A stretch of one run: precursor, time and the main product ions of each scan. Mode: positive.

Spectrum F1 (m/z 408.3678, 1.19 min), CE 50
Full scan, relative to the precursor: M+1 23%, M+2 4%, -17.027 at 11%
52.1133 = 84%; 63.2865 = 86%; 67.9729 = 97%; 80.8323 = 100%; 196.7268 = 86%; 224.3316 = 84%

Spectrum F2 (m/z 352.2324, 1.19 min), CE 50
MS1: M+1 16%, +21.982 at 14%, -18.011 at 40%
61.2705 = 80%; 65.2242 = 89%; 65.7044 = 99%; 66.5708 = 82%; 76.3961 = 80%; 86.9387 = 86%; 110.3013 = 100%; 115.7774 = 83%; 141.6394 = 91%; 162.1527 = 100%; 177.8013 = 87%

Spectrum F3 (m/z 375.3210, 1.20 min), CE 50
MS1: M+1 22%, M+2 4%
84.9750 = 74%; 107.7027 = 82%; 110.0744 = 85%; 185.3291 = 100%; 234.6268 = 75%; 312.6111 = 83%

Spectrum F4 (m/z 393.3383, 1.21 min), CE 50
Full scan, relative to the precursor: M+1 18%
61.9571 = 17%; 111.8709 = 18%; 251.1682 = 21%; 322.2517 = 100%

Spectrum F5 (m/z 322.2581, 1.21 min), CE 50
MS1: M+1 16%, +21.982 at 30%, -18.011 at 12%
94.5932 = 84%; 98.1288 = 100%; 183.8594 = 90%; 185.6283 = 98%

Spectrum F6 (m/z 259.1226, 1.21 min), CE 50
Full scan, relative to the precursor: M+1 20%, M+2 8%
84.8699 = 25%; 136.8174 = 30%; 167.0730 = 100%; 227.1399 = 24%; 259.1231 = 36%

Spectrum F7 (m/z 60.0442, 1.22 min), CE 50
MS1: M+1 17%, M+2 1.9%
42.0338 = 1%; 43.0178 = 34%; 60.0443 = 100%

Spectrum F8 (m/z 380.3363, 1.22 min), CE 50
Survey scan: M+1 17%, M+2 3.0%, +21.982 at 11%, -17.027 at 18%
54.4533 = 81%; 63.2340 = 83%; 74.9378 = 87%; 76.8147 = 94%; 86.4601 = 99%; 115.5984 = 91%; 126.4722 = 100%; 159.4960 = 92%; 169.0803 = 94%; 307.1364 = 90%

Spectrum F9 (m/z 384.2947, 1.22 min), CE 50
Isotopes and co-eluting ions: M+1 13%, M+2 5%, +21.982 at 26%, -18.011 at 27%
59.0492 = 100%; 60.0350 = 70%; 63.0395 = 67%; 67.0526 = 73%; 118.9189 = 80%; 273.7136 = 83%

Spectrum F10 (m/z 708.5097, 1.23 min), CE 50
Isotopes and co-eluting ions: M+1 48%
91.0040 = 6%; 151.0916 = 6%; 251.0471 = 11%; 327.0775 = 79%; 383.1406 = 56%; 439.2022 = 56%; 495.2657 = 100%; 551.3275 = 98%; 607.3884 = 46%; 663.4612 = 9%

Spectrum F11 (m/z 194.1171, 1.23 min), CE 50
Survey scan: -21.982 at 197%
75.1030 = 38%; 76.3463 = 35%; 83.6284 = 43%; 135.0441 = 100%; 194.1183 = 95%

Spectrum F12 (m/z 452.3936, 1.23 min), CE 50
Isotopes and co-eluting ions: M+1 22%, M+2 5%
78.6950 = 45%; 89.0598 = 100%

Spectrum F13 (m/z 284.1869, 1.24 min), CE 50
58.9178 = 74%; 85.0430 = 71%; 89.9272 = 76%; 128.9197 = 74%; 134.0015 = 92%; 146.0017 = 79%; 174.7887 = 70%; 179.1533 = 86%; 205.9488 = 88%; 209.1338 = 100%; 217.0186 = 72%; 232.8223 = 78%; 243.7655 = 91%; 247.0380 = 85%; 251.1328 = 71%; 258.2432 = 87%; 272.8088 = 76%; 273.2801 = 75%

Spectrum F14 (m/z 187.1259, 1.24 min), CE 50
59.7770 = 93%; 77.5503 = 89%; 79.5914 = 94%; 114.6319 = 89%; 165.6489 = 91%; 166.2523 = 100%; 177.5592 = 88%

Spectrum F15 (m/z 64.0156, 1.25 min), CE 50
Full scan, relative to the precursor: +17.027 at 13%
43.8351 = 100%; 58.4009 = 95%

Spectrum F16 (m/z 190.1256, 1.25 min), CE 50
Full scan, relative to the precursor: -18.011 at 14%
74.9906 = 83%; 111.9676 = 85%; 134.0620 = 87%; 148.8538 = 88%; 190.1256 = 100%

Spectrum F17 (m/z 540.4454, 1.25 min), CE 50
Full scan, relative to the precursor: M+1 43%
59.0174 = 65%; 65.5394 = 79%; 89.0598 = 92%; 228.4300 = 100%; 290.9525 = 66%

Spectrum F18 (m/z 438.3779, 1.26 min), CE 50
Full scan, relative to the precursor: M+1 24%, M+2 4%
53.6346 = 60%; 79.2397 = 51%; 86.1337 = 51%; 89.0595 = 100%; 376.3920 = 56%

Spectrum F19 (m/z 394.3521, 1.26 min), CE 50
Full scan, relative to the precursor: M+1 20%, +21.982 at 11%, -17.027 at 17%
63.8829 = 55%; 127.8649 = 54%; 133.0857 = 51%; 387.3947 = 65%; 394.3477 = 100%

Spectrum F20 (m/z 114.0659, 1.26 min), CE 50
44.0494 = 100%; 114.0660 = 69%

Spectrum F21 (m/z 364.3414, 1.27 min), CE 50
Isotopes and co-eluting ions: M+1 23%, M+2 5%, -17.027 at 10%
54.7775 = 98%; 103.5336 = 92%; 207.3002 = 100%

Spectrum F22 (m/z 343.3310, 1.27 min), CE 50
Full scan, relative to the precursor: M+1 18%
61.4731 = 57%; 68.8507 = 66%; 82.7958 = 100%; 92.3211 = 68%; 97.3384 = 64%; 190.7313 = 63%; 237.8246 = 57%

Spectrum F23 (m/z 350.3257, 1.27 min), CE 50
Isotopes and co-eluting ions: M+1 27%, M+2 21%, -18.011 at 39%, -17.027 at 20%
56.4820 = 88%; 60.6797 = 90%; 69.5536 = 97%; 69.9643 = 90%; 72.1796 = 100%; 79.6044 = 99%; 122.8934 = 94%; 196.3336 = 88%; 235.2707 = 96%

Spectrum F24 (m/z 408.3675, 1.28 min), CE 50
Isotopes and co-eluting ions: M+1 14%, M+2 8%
51.0080 = 97%; 67.0242 = 93%; 89.0597 = 96%; 315.2418 = 100%

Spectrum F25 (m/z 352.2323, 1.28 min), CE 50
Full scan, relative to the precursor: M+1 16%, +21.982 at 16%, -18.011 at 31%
52.9083 = 85%; 54.9464 = 89%; 81.0700 = 100%; 143.0844 = 92%; 211.2092 = 91%; 224.8820 = 85%

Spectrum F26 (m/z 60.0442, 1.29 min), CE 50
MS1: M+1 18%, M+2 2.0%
42.0337 = 1%; 43.0178 = 30%; 60.0443 = 100%

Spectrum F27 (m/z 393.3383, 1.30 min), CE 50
108.0161 = 21%; 251.1657 = 27%; 255.8215 = 23%; 322.2513 = 100%

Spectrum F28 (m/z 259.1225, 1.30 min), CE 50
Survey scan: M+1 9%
50.8083 = 36%; 57.3457 = 30%; 68.8358 = 30%; 75.5339 = 30%; 104.7763 = 36%; 167.0732 = 100%; 175.1029 = 29%; 259.1230 = 66%

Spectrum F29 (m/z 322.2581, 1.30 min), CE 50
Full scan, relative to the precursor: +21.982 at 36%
66.8369 = 96%; 68.2414 = 100%; 100.1958 = 100%; 153.7790 = 85%; 156.4244 = 86%; 196.8764 = 95%

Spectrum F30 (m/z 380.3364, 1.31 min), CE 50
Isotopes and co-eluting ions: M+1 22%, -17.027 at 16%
60.9655 = 84%; 270.1671 = 100%; 277.8014 = 85%; 283.3137 = 94%

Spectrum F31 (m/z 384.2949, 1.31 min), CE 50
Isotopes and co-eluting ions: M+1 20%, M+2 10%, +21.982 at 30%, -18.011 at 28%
59.0493 = 100%; 60.1811 = 58%; 70.4225 = 65%; 72.2364 = 59%; 79.2188 = 61%; 91.5983 = 64%; 96.3682 = 60%

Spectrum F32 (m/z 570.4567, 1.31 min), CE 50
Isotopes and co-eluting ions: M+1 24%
89.0601 = 100%; 90.4249 = 71%; 201.3559 = 84%; 318.1911 = 71%

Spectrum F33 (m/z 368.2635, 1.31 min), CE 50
72.9484 = 96%; 94.1058 = 89%; 129.1237 = 91%; 187.1491 = 100%

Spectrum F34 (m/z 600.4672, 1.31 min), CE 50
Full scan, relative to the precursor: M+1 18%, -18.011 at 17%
118.0922 = 95%; 152.0905 = 100%; 167.1417 = 78%; 475.8252 = 79%

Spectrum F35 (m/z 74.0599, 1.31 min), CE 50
46.0650 = 100%; 74.0601 = 6%

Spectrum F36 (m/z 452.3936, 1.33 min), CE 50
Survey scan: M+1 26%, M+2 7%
74.0956 = 39%; 87.7110 = 43%; 89.0598 = 100%; 130.4981 = 38%

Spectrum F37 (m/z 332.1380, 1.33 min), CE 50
58.0650 = 38%; 91.0541 = 100%; 240.2682 = 23%

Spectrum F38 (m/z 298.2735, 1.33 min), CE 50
58.9734 = 82%; 61.7721 = 79%; 82.7439 = 91%; 87.8250 = 100%; 126.5969 = 91%; 278.1232 = 81%

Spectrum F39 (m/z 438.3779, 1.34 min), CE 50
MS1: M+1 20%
89.0599 = 100%; 133.0855 = 59%; 262.9580 = 35%; 280.7774 = 34%

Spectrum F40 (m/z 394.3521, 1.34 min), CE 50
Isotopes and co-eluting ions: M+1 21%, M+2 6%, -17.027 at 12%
95.9878 = 95%; 113.9226 = 89%; 134.0978 = 100%

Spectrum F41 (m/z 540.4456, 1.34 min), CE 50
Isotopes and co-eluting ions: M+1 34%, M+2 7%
132.6741 = 93%; 178.6851 = 100%

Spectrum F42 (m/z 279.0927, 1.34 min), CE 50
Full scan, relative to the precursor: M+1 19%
66.9421 = 44%; 67.4888 = 54%; 78.4373 = 46%; 100.4283 = 52%; 193.8035 = 48%; 279.0925 = 100%

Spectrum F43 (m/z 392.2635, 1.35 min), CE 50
50.5172 = 90%; 79.5922 = 100%; 147.9680 = 86%; 183.6410 = 89%; 236.7770 = 94%

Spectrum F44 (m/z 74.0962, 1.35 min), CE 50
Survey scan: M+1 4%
46.0651 = 11%; 74.0964 = 100%

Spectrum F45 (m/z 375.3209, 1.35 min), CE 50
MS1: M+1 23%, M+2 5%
58.0161 = 86%; 59.0337 = 86%; 59.8910 = 100%; 111.1303 = 96%; 141.0662 = 77%; 222.7471 = 87%

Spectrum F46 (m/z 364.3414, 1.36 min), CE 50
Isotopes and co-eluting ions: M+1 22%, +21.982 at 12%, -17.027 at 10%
51.4083 = 98%; 56.8377 = 80%; 58.2428 = 84%; 58.8270 = 81%; 121.2702 = 100%; 201.0254 = 86%

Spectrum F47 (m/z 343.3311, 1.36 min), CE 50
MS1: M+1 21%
65.8123 = 91%; 78.6973 = 78%; 81.3712 = 98%; 93.8369 = 95%; 233.3409 = 100%

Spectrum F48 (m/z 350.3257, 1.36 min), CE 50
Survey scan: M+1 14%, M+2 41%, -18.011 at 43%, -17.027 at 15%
68.5495 = 84%; 94.7077 = 100%; 104.8920 = 85%; 144.6100 = 91%; 147.1718 = 90%

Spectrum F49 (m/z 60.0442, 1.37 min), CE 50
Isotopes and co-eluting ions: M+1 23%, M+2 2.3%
42.0338 = 1%; 43.0178 = 39%; 60.0443 = 100%

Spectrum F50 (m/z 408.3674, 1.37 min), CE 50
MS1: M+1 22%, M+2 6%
57.5096 = 66%; 58.5280 = 69%; 89.0597 = 100%; 94.7587 = 91%; 100.0839 = 77%; 140.2623 = 85%; 157.7617 = 66%

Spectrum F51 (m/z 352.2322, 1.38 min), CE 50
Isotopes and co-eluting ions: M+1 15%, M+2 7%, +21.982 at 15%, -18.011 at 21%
56.9407 = 94%; 91.1077 = 89%; 145.9597 = 87%; 259.0351 = 100%; 267.7968 = 84%

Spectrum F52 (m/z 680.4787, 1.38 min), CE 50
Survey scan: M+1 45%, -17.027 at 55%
80.6040 = 91%; 151.9187 = 100%; 221.3531 = 100%; 259.4820 = 90%; 271.4608 = 92%

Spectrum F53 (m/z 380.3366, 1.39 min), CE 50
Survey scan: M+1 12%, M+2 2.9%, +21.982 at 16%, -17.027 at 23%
50.4379 = 85%; 53.9082 = 87%; 57.8960 = 86%; 65.2958 = 98%; 87.2577 = 93%; 112.6991 = 99%; 303.8694 = 100%

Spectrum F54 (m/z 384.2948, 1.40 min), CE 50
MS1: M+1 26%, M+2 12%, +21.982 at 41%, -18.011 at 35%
59.0494 = 100%; 94.8177 = 52%; 118.6610 = 61%; 258.6011 = 62%

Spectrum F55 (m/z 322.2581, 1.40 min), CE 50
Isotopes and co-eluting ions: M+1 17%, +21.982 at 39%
159.9539 = 90%; 181.0656 = 89%; 271.0828 = 100%; 273.9258 = 80%

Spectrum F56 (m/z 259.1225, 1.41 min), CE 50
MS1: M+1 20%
90.1701 = 34%; 95.2810 = 40%; 100.3888 = 36%; 167.0733 = 100%

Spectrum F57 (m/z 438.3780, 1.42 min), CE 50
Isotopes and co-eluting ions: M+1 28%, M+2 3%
89.0598 = 100%; 111.0192 = 53%; 138.8813 = 47%; 292.7044 = 47%

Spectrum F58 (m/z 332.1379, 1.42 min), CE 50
58.0650 = 40%; 91.0541 = 100%; 240.2683 = 26%

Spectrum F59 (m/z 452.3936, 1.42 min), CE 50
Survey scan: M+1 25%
89.0598 = 100%; 124.0087 = 52%; 328.1226 = 49%; 345.3338 = 43%

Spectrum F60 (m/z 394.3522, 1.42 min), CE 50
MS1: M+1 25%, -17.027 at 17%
89.0596 = 58%; 206.9454 = 44%; 323.2597 = 70%; 394.3488 = 100%

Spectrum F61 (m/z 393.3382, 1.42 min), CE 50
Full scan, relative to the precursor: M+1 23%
78.5174 = 17%; 85.1655 = 21%; 269.0383 = 21%; 322.2522 = 100%

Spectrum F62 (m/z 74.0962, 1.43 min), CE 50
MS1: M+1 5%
46.0651 = 10%; 74.0964 = 100%

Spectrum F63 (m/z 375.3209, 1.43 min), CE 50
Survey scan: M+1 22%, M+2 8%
64.8925 = 93%; 124.0409 = 95%; 180.0451 = 100%; 199.9263 = 99%

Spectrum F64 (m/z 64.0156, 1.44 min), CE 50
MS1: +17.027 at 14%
41.5891 = 97%; 41.7136 = 90%; 42.0752 = 90%; 44.9890 = 100%

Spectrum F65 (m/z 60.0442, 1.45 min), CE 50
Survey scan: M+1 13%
42.0337 = 1%; 43.0178 = 38%; 60.0443 = 100%

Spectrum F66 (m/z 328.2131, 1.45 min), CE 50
50.4865 = 73%; 114.0917 = 100%; 127.8831 = 78%; 237.2809 = 72%

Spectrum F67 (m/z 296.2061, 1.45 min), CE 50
55.6262 = 77%; 55.9974 = 100%; 132.6166 = 83%

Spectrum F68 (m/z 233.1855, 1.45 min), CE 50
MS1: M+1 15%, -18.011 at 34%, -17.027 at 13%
58.5901 = 83%; 72.1581 = 100%; 83.0849 = 89%; 142.5190 = 89%; 210.5950 = 78%

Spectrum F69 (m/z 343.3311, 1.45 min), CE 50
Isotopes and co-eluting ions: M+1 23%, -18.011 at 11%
51.0055 = 93%; 186.5263 = 100%

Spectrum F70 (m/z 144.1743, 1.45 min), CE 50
53.0282 = 59%; 86.9668 = 65%; 89.9205 = 58%; 144.1751 = 100%

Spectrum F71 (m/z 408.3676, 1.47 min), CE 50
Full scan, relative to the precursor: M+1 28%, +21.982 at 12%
88.2635 = 79%; 94.5507 = 84%; 97.6213 = 69%; 130.2968 = 81%; 139.9664 = 83%; 169.7679 = 100%; 184.6792 = 83%; 268.3082 = 86%

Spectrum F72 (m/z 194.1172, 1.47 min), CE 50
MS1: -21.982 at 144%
45.7034 = 24%; 58.0650 = 38%; 61.8823 = 24%; 120.5753 = 23%; 135.0439 = 100%; 147.3350 = 23%; 194.1181 = 69%

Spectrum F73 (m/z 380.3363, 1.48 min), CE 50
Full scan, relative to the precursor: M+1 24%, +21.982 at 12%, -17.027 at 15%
74.6779 = 74%; 89.0597 = 100%; 96.1528 = 69%

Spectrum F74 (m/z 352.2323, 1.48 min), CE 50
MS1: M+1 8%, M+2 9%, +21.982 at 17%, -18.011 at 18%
61.6981 = 100%; 65.3625 = 89%; 90.6741 = 95%; 110.9237 = 93%; 112.7767 = 86%; 144.3895 = 94%

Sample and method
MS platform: Thermo Orbitrap Exploris 240
Run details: run type: blank
Project: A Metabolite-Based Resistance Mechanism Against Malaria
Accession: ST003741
